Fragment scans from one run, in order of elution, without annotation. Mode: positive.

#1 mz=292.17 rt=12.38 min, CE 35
{"mzs": [275.05, 274.12, 273.38, 107.04],
 "intensities": [100, 87, 13, 27]}

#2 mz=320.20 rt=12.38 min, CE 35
{"mzs": [311.46, 303.02, 302.04, 292.12, 284.10, 276.26, 275.21, 274.45, 273.36, 264.37, 257.15, 256.19, 212.25, 175.25, 168.02, 152.15, 136.08, 108.08, 106.99],
 "intensities": [14, 100, 53, 7, 15, 5, 79, 44, 6, 4, 7, 5, 4, 7, 5, 6, 7, 7, 85]}

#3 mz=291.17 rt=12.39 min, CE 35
{"mzs": [273.90, 172.14, 107.06],
 "intensities": [100, 8, 12]}

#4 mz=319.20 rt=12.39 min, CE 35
{"mzs": [319.23, 310.41, 309.65, 302.05, 301.15, 300.31, 299.17, 283.14, 276.34, 275.19, 274.05, 273.27, 272.45, 257.20, 256.16, 255.11, 237.09, 229.22, 227.27, 211.35, 198.00, 175.16, 173.19, 167.54, 152.15, 151.07, 107.06],
 "intensities": [4, 10, 8, 61, 57, 10, 12, 8, 6, 4, 100, 29, 7, 6, 8, 4, 5, 5, 6, 6, 4, 9, 5, 5, 5, 4, 88]}

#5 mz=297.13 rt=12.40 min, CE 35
{"mzs": [297.28, 288.09, 283.16, 282.24, 281.20, 280.09, 279.10, 274.94, 269.15, 268.34, 267.46, 265.16, 261.27, 260.44, 256.18, 255.30, 254.13, 253.07, 252.19, 251.22, 250.23, 247.30, 241.21, 240.38, 239.14, 234.40, 233.39, 222.51, 213.69, 206.04, 191.21, 185.22, 179.06, 173.20, 135.09, 129.07],
 "intensities": [6, 16, 10, 6, 32, 17, 100, 4, 15, 7, 5, 7, 20, 7, 6, 10, 7, 6, 6, 67, 8, 5, 6, 6, 7, 5, 6, 4, 5, 5, 23, 5, 5, 5, 15, 83]}

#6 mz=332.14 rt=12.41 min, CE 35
{"mzs": [314.19, 313.22, 241.26, 199.14, 198.14, 197.17, 182.12, 181.09, 180.18, 164.08, 163.15],
 "intensities": [7, 5, 4, 100, 92, 28, 14, 12, 5, 8, 5]}

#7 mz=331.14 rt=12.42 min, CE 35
{"mzs": [313.18, 239.13, 199.06, 198.10, 197.05, 182.13, 181.07, 180.09, 163.09, 162.07],
 "intensities": [14, 4, 38, 100, 68, 4, 14, 10, 6, 5]}

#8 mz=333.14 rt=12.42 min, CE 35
{"mzs": [315.19, 241.14, 200.12, 199.12, 198.27, 182.11, 181.14, 164.09],
 "intensities": [8, 4, 4, 100, 18, 12, 5, 7]}

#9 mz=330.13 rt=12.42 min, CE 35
{"mzs": [312.15, 239.14, 199.13, 198.06, 197.09, 196.11, 181.11, 180.08, 179.17, 163.13, 162.09, 161.05],
 "intensities": [23, 5, 19, 81, 100, 85, 9, 14, 13, 4, 7, 6]}

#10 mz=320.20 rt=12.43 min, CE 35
{"mzs": [320.34, 311.83, 310.90, 308.07, 305.53, 304.69, 303.05, 302.21, 301.54, 297.80, 296.69, 292.22, 290.26, 284.26, 279.18, 278.15, 275.96, 275.06, 274.11, 266.90, 265.65, 258.20, 257.20, 250.42, 233.21, 167.95, 152.14, 132.22, 107.00],
 "intensities": [4, 7, 15, 8, 8, 9, 100, 50, 9, 5, 6, 9, 7, 10, 13, 4, 8, 46, 17, 6, 6, 4, 10, 4, 6, 4, 9, 5, 36]}

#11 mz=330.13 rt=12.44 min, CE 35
{"mzs": [315.25, 314.17, 313.17, 199.09, 198.15, 197.09, 182.04, 181.05, 180.09, 164.10, 163.08],
 "intensities": [4, 7, 5, 100, 97, 24, 15, 14, 5, 6, 5]}

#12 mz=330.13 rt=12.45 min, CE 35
{"mzs": [313.20, 240.23, 239.17, 199.14, 198.17, 197.16, 182.18, 181.13, 180.11, 163.15, 162.06],
 "intensities": [17, 4, 5, 42, 100, 76, 5, 15, 13, 7, 4]}

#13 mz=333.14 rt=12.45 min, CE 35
{"mzs": [315.23, 241.15, 199.06, 198.08, 182.14, 181.29, 164.06],
 "intensities": [8, 5, 100, 10, 11, 6, 7]}

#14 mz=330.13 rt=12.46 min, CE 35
{"mzs": [312.14, 239.12, 199.11, 198.15, 197.17, 196.13, 195.21, 181.10, 180.12, 179.14, 163.13, 162.10, 161.16],
 "intensities": [18, 4, 21, 77, 100, 77, 4, 11, 12, 11, 5, 7, 5]}

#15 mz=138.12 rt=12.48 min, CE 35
{"mzs": [91.07],
 "intensities": [100]}

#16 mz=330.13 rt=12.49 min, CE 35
{"mzs": [314.21, 240.15, 199.15, 198.19, 197.24, 182.18, 181.07, 164.10, 163.09],
 "intensities": [12, 5, 67, 100, 5, 8, 14, 5, 6]}

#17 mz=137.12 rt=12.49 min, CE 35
{"mzs": [91.02, 90.05],
 "intensities": [14, 100]}

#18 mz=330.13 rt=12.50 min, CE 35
{"mzs": [313.11, 239.11, 199.13, 198.14, 197.10, 182.08, 181.13, 180.10, 163.06, 162.15],
 "intensities": [19, 6, 37, 100, 73, 5, 16, 12, 8, 4]}

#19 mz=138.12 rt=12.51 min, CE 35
{"mzs": [91.08, 90.11],
 "intensities": [100, 67]}

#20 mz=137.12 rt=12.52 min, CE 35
{"mzs": [91.00, 90.02],
 "intensities": [16, 100]}

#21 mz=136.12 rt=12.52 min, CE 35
{"mzs": [90.02, 89.05],
 "intensities": [47, 100]}

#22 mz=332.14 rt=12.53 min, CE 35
{"mzs": [314.27, 240.04, 199.10, 198.04, 182.08, 180.91, 164.16, 163.11],
 "intensities": [14, 7, 71, 100, 10, 16, 6, 6]}

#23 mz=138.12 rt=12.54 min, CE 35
{"mzs": [91.06, 90.04],
 "intensities": [100, 62]}

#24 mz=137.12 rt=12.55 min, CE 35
{"mzs": [91.04, 90.04],
 "intensities": [12, 100]}

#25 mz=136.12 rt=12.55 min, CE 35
{"mzs": [90.03, 89.05],
 "intensities": [48, 100]}

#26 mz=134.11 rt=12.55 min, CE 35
{"mzs": [88.06, 87.07],
 "intensities": [100, 18]}

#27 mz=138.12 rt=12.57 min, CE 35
{"mzs": [91.02, 90.08],
 "intensities": [100, 60]}

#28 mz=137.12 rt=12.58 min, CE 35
{"mzs": [91.04, 90.02],
 "intensities": [18, 100]}

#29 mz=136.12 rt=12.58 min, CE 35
{"mzs": [90.04, 89.04],
 "intensities": [49, 100]}

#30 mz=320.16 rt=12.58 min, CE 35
{"mzs": [313.40, 304.97, 304.26, 138.08, 137.05],
 "intensities": [5, 100, 25, 4, 5]}

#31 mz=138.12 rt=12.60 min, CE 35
{"mzs": [91.04, 90.08],
 "intensities": [100, 60]}

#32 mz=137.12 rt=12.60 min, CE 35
{"mzs": [91.10, 90.06],
 "intensities": [17, 100]}

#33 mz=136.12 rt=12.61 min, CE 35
{"mzs": [90.03, 89.00],
 "intensities": [50, 100]}

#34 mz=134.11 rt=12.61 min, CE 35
{"mzs": [88.01, 87.07],
 "intensities": [100, 15]}

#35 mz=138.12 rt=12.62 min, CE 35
{"mzs": [91.09, 90.10],
 "intensities": [100, 62]}

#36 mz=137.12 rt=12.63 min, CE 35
{"mzs": [91.04, 90.02],
 "intensities": [19, 100]}

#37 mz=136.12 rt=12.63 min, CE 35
{"mzs": [90.05, 89.07],
 "intensities": [48, 100]}

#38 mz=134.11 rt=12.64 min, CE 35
{"mzs": [88.06, 87.18],
 "intensities": [100, 14]}

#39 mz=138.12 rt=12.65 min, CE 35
{"mzs": [91.04, 90.01],
 "intensities": [100, 53]}

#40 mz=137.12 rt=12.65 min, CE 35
{"mzs": [91.03, 90.04],
 "intensities": [20, 100]}

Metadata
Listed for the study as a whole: Medicago truncatula, blank sample
Acquired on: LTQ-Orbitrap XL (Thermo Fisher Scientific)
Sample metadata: organism: Medicago truncatula; tissue: shoot; treatment: 13C-labeled; cultivar: Jemalong A17
Dataset: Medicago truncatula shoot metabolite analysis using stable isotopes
